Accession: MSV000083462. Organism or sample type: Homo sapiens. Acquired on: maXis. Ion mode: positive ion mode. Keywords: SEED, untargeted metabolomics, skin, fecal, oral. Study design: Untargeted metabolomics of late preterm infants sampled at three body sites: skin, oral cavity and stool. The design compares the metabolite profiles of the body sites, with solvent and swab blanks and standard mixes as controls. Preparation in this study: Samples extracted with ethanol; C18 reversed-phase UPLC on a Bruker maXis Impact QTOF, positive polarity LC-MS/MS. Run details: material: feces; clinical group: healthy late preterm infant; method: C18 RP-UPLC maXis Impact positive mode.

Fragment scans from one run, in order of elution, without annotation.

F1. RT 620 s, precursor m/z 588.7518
mz,intensity
99.0813,304
117.0901,403
155.0802,665
174.0717,999
183.0788,353
203.0948,498
232.1146,436
247.0476,254
249.0625,514
261.1363,300
305.1746,253
307.1050,236
389.2530,748
409.2630,240
438.2908,275
447.2956,799
467.3148,245
481.2376,323
505.3416,540
558.0212,624
563.3768,648
564.3837,286

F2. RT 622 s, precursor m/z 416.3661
mz,intensity
107.0488,14
122.0750,21
123.0814,33
137.0598,20
138.0690,28
149.0581,21
149.0965,20
150.0687,216
151.0766,999
152.0829,143
163.0769,16
164.0837,38
177.0911,64
191.1080,169
192.1102,20
205.1244,18
373.3093,13
416.3660,249

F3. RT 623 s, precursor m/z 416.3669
mz,intensity
105.0369,18
122.0729,32
123.0816,50
150.0677,225
151.0762,999
152.0791,110
164.0845,23
165.0929,21
177.0925,30
191.1072,159
192.1133,35
205.1201,18
416.3668,263

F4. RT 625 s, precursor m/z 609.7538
mz,intensity
117.0916,45
174.0719,35
175.1325,22
203.0929,34
232.1158,53
233.1156,22
249.0636,46
365.1495,26
380.2495,33
389.2519,58
409.2690,21
429.2965,23
438.2996,25
447.2954,62
448.3018,24
467.3046,25
505.3359,64
506.3398,24
525.8577,22
563.3794,52
606.5260,44
609.7528,999

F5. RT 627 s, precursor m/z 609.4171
mz,intensity
155.0790,156
174.0719,209
175.0712,67
203.0955,177
204.0932,88
232.1151,266
247.0482,73
249.0641,136
251.0605,63
261.1347,131
262.1348,67
290.1562,66
307.1019,99
365.1466,81
389.2540,70
447.2964,125
481.2352,88
505.3387,107
563.3860,60
597.3203,101
606.5197,217
609.4181,999

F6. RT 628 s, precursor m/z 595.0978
mz,intensity
87.0446,417
99.0814,443
108.0873,918
115.0755,518
117.0921,999
137.1074,421
157.1230,500
166.1286,259
175.1344,541
195.1498,188
233.1762,347
313.2008,129
331.2093,169
371.2441,200
389.2527,510
429.2867,130
447.2952,616
448.2999,237
505.3376,427
506.3373,134
563.3769,203
564.3865,130

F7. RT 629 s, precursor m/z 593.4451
mz,intensity
79.0666,148
87.0449,455
99.0818,336
108.0868,999
115.0762,403
117.0920,845
137.1077,430
157.1234,568
166.1281,283
175.1337,694
186.1279,175
195.1504,155
233.1763,475
313.2010,146
331.2102,280
371.2425,147
389.2542,412
447.2941,552
505.3385,368
506.3434,161
561.3599,137
563.3788,361

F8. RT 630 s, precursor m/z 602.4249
mz,intensity
115.0763,228
117.0923,426
157.1051,202
174.0720,393
175.1336,331
186.1246,314
313.2019,215
319.1891,226
331.2117,290
351.2285,205
371.2434,261
380.2465,395
389.2514,684
409.2718,349
409.7705,287
438.2905,484
447.2956,999
448.2991,250
467.3132,299
496.3326,272
505.3394,525
563.3800,334

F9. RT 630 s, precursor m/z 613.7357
mz,intensity
155.0782,236
174.0733,538
175.0678,251
203.0945,444
209.0320,346
232.1153,377
247.0481,292
249.0651,480
261.1368,298
305.0925,226
307.1031,347
365.1479,397
423.1886,338
447.2924,236
481.2295,235
505.3366,289
539.2767,236
563.3821,498
597.3127,250
610.0892,527
610.4188,999
610.7536,380

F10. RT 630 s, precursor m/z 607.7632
mz,intensity
117.0922,435
155.0789,560
174.0729,981
175.1329,324
203.0938,999
204.0926,290
232.1134,939
233.1133,445
249.0635,278
261.1357,435
262.1334,253
307.1020,259
313.2016,261
380.2448,271
389.2528,484
409.2702,362
438.2940,288
447.2966,836
467.3106,373
505.3373,651
563.3804,421
605.5124,393

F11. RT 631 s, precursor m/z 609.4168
mz,intensity
117.0910,38
155.0796,42
174.0724,80
175.1332,30
203.0940,73
209.0329,33
232.1156,51
247.0475,32
249.0628,58
261.1342,42
307.1045,38
331.2118,32
380.2478,31
389.2540,65
409.2710,38
423.1923,35
438.2916,40
447.2973,87
467.3122,36
505.3377,63
563.3785,70
609.4175,999

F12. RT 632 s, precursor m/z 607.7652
mz,intensity
99.0823,312
117.0912,537
155.0806,435
174.0722,739
175.0721,266
175.1333,430
203.0942,562
204.0919,262
232.1147,869
249.0647,432
261.1366,275
313.2037,356
331.2101,345
371.2453,363
380.2445,368
389.2522,752
409.2690,540
438.2906,389
447.2933,999
467.3112,425
505.3374,508
563.3779,686
